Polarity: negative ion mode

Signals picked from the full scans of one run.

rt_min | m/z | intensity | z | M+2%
0.71 | 500.924 | 5.3e2 | - | -
0.71 | 516.900 | 4.6e2 | 1 | 59
0.71 | 502.921 | 4.4e2 | - | -
0.71 | 501.924 | 3.4e2 | - | -
0.71 | 386.943 | 3.3e2 | - | -
0.71 | 174.959 | 3.2e2 | - | -
0.71 | 532.878 | 1.9e2 | - | -
0.71 | 387.945 | 1.6e2 | - | -
0.71 | 504.914 | 1.5e2 | - | -
0.71 | 744.862 | 1.4e2 | - | -
0.71 | 618.895 | 1.0e2 | - | -
0.71 | 731.879 | 9.8e1 | - | -
0.71 | 534.879 | 7.6e1 | - | -
0.72 | 272.960 | 1.1e3 | - | -
0.72 | 402.922 | 4.5e2 | 1 | 37
0.72 | 274.962 | 4.4e2 | - | -
0.72 | 114.990 | 3.7e2 | - | -
0.72 | 630.881 | 2.5e2 | - | -
0.72 | 632.878 | 1.9e2 | - | -
0.72 | 614.899 | 1.9e2 | - | -
0.72 | 388.942 | 1.8e2 | - | -
0.72 | 616.900 | 1.8e2 | - | -
0.72 | 746.861 | 1.6e2 | - | -
0.72 | 760.835 | 1.5e2 | 1 | -
0.72 | 418.896 | 1.4e2 | - | -
0.72 | 304.918 | 1.2e2 | - | -
0.72 | 747.852 | 1.1e2 | - | -
0.72 | 860.840 | 1.1e2 | - | -
0.72 | 728.878 | 9.6e1 | - | -
0.72 | 648.856 | 9.2e1 | - | -
0.72 | 634.869 | 8.8e1 | - | -
0.72 | 876.812 | 8.6e1 | - | -
0.72 | 732.874 | 7.6e1 | - | -
0.73 | 288.939 | 5.8e2 | - | -
0.73 | 745.862 | 1.2e2 | - | -
0.73 | 130.977 | 1.2e2 | - | -
0.73 | 290.940 | 1.2e2 | - | -
0.73 | 633.869 | 1.2e2 | - | -
0.73 | 520.886 | 7.3e1 | - | -
0.74 | 273.965 | 4.0e2 | - | -
0.75 | 160.983 | 1.7e2 | - | -
0.76 | 158.979 | 9.5e2 | - | -
0.76 | 410.867 | 7.0e2 | - | -
0.76 | 159.984 | 2.1e2 | - | -
0.77 | 242.942 | 9.8e2 | 1 | -
0.77 | 326.905 | 8.5e2 | - | -
0.77 | 832.674 | 1.6e2 | - | -
0.77 | 258.923 | 1.2e2 | - | -
0.77 | 145.934 | 7.9e1 | - | -
0.78 | 296.885 | 1.6e3 | - | -
0.78 | 380.846 | 1.3e3 | - | -
0.78 | 548.769 | 1.2e3 | - | -
0.78 | 464.807 | 1.1e3 | - | -
0.78 | 632.730 | 1.1e3 | - | -
0.78 | 716.692 | 9.8e2 | - | -
0.78 | 800.653 | 9.3e2 | - | -
0.78 | 884.613 | 6.9e2 | - | -
0.78 | 550.768 | 6.4e2 | - | -
0.78 | 718.690 | 6.1e2 | - | -
0.78 | 802.653 | 6.1e2 | - | -
0.78 | 634.730 | 6.0e2 | - | -
0.78 | 968.577 | 5.6e2 | - | -
0.78 | 466.807 | 4.8e2 | - | -
0.78 | 382.848 | 4.6e2 | - | -
0.78 | 298.886 | 4.4e2 | - | -
0.78 | 1052.538 | 4.1e2 | - | -
0.78 | 1136.505 | 3.7e2 | - | -
0.78 | 1220.468 | 3.2e2 | - | -
0.78 | 112.988 | 1.6e2 | - | -
0.78 | 280.914 | 1.4e2 | - | -
0.78 | 1139.504 | 1.2e2 | - | -
0.79 | 212.924 | 5.6e2 | - | -
0.79 | 130.962 | 2.8e2 | - | -
0.79 | 1648.214 | 1.2e2 | - | -
0.79 | 806.611 | 1.4e3 | - | -
0.79 | 808.609 | 9.2e2 | - | -
0.79 | 722.647 | 8.7e2 | - | -
0.79 | 638.688 | 8.5e2 | - | -
0.79 | 892.571 | 7.5e2 | - | -
0.79 | 554.728 | 7.4e2 | - | -
0.79 | 974.535 | 5.9e2 | - | -
0.79 | 640.686 | 4.8e2 | - | -
0.79 | 898.535 | 4.3e2 | - | -
0.79 | 556.724 | 3.7e2 | - | -
0.79 | 1142.464 | 3.3e2 | - | -
0.80 | 128.960 | 2.8e3 | - | -
0.80 | 386.805 | 7.5e2 | - | -
0.80 | 896.537 | 5.6e2 | - | -
0.80 | 814.572 | 4.6e2 | - | -
0.80 | 472.765 | 3.5e2 | - | -
0.80 | 388.804 | 3.0e2 | - | -
0.80 | 902.500 | 2.7e2 | - | -
0.80 | 988.450 | 2.0e2 | - | -
0.81 | 257.071 | 1.9e2 | - | -
0.82 | 173.107 | 4.9e2 | - | -
0.82 | 131.085 | 1.5e2 | - | -
0.83 | 104.037 | 6.6e2 | - | -
0.83 | 131.048 | 5.7e2 | - | -
0.84 | 145.062 | 1.1e3 | - | -
0.84 | 132.032 | 8.6e2 | - | -
0.84 | 108.905 | 6.6e2 | - | -
0.84 | 110.903 | 4.3e2 | - | -
0.84 | 333.064 | 3.0e2 | - | -
0.84 | 127.053 | 2.1e2 | - | -
0.85 | 245.046 | 4.3e2 | - | -
0.85 | 135.923 | 3.8e2 | - | -
0.85 | 128.038 | 9.5e1 | - | -
0.85 | 162.941 | 2.1e3 | - | -
0.85 | 674.671 | 1.6e2 | - | -
0.85 | 608.688 | 1.2e2 | - | -
0.85 | 640.693 | 7.9e1 | - | -
0.86 | 197.921 | 2.1e2 | - | -
0.86 | 146.048 | 1.3e2 | - | -
0.88 | 603.007 | 1.9e2 | - | -
0.88 | 259.029 | 1.1e2 | - | -
0.88 | 165.043 | 9.7e1 | - | -
0.89 | 353.095 | 1.5e2 | - | -
0.90 | 261.076 | 1.4e2 | - | -
0.90 | 513.126 | 1.2e2 | - | -
0.91 | 504.764 | 7.7e1 | - | -
0.92 | 565.050 | 5.8e2 | 1 | -
0.92 | 316.746 | 1.9e2 | - | -
0.92 | 318.745 | 1.0e2 | - | -
0.93 | 232.894 | 2.6e2 | - | -
0.93 | 197.919 | 2.0e2 | - | -
0.94 | 439.081 | 2.8e3 | - | -
0.94 | 404.107 | 1.0e3 | - | -
0.94 | 1161.277 | 6.4e2 | 1 | -
0.94 | 819.152 | 4.4e2 | - | -
0.94 | 575.014 | 3.2e2 | - | -
0.94 | 606.070 | 1.5e2 | - | -
0.95 | 778.158 | 2.8e3 | 1 | 25
0.95 | 341.109 | 1.2e3 | - | -
0.95 | 377.089 | 9.2e2 | 1 | -
0.95 | 764.144 | 8.9e2 | - | -
0.95 | 1120.283 | 5.0e2 | - | -
0.95 | 601.136 | 3.7e2 | 1 | -
0.95 | 782.201 | 2.8e2 | - | -
0.95 | 441.087 | 2.4e2 | - | -
0.95 | 342.118 | 2.1e2 | 1 | -
0.95 | 209.071 | 2.0e2 | - | -
0.95 | 179.059 | 1.8e2 | - | -
0.95 | 194.934 | 1.6e2 | - | -
0.95 | 522.985 | 1.5e2 | - | -
0.95 | 242.083 | 1.1e2 | - | -
0.95 | 503.169 | 1.0e2 | - | -
0.95 | 517.150 | 9.3e1 | - | -
0.95 | 862.093 | 8.6e1 | - | -
0.95 | 535.039 | 8.3e1 | - | -
0.96 | 437.052 | 2.5e3 | - | -
0.96 | 911.049 | 2.1e3 | 1 | 43
0.96 | 424.030 | 1.0e3 | - | -
0.96 | 423.038 | 9.5e2 | - | -
0.96 | 897.036 | 9.3e2 | - | -
0.96 | 873.095 | 8.7e2 | - | -
0.96 | 914.077 | 6.4e2 | - | -
0.96 | 940.216 | 4.8e2 | - | -
0.96 | 899.038 | 4.2e2 | - | -
0.96 | 372.046 | 3.7e2 | - | -
0.96 | 875.093 | 3.2e2 | - | -
0.96 | 337.084 | 2.9e2 | - | -
0.96 | 915.066 | 2.8e2 | - | -
0.96 | 916.086 | 1.9e2 | - | -
0.96 | 643.180 | 1.3e2 | - | -
0.96 | 883.029 | 1.3e2 | - | -
0.96 | 901.048 | 1.2e2 | - | -
0.96 | 358.033 | 1.0e2 | - | -
0.96 | 426.030 | 1.0e2 | - | -
0.96 | 536.998 | 5.3e2 | 1 | -
0.96 | 540.054 | 2.5e2 | - | -
0.96 | 115.005 | 2.5e2 | - | -
0.96 | 1046.987 | 2.1e2 | - | -
0.96 | 1294.157 | 1.4e2 | - | -
0.96 | 1032.964 | 7.9e1 | - | -
0.96 | 1391.083 | 7.6e1 | - | -
0.97 | 571.970 | 9.3e2 | 1 | 28
0.97 | 1048.985 | 1.3e2 | - | -
0.97 | 952.043 | 1.2e2 | - | -
0.97 | 509.982 | 1.0e2 | - | -
0.97 | 637.957 | 8.5e1 | - | -
0.99 | 707.897 | 2.1e2 | - | -
0.99 | 709.887 | 9.9e1 | - | -
1.00 | 133.016 | 2.5e2 | - | -
1.21 | 359.998 | 8.8e1 | - | -
1.21 | 358.993 | 8.5e1 | - | -
1.23 | 143.000 | 7.5e1 | - | -
1.29 | 557.952 | 1.1e2 | - | -
1.30 | 424.029 | 9.3e2 | 1 | -
1.30 | 423.036 | 8.6e2 | - | -
1.31 | 358.030 | 1.6e2 | - | -
1.31 | 643.177 | 9.2e1 | - | -
1.33 | 337.079 | 3.7e2 | 1 | -
1.33 | 390.054 | 1.8e2 | - | -
1.34 | 337.083 | 3.7e2 | 1 | -
1.36 | 167.024 | 9.7e1 | - | -
1.41 | 344.037 | 3.0e2 | - | -
1.42 | 358.992 | 2.4e2 | - | -
1.43 | 306.076 | 1.1e3 | - | -
1.43 | 307.084 | 2.0e2 | - | -
1.43 | 359.999 | 1.9e2 | 1 | -
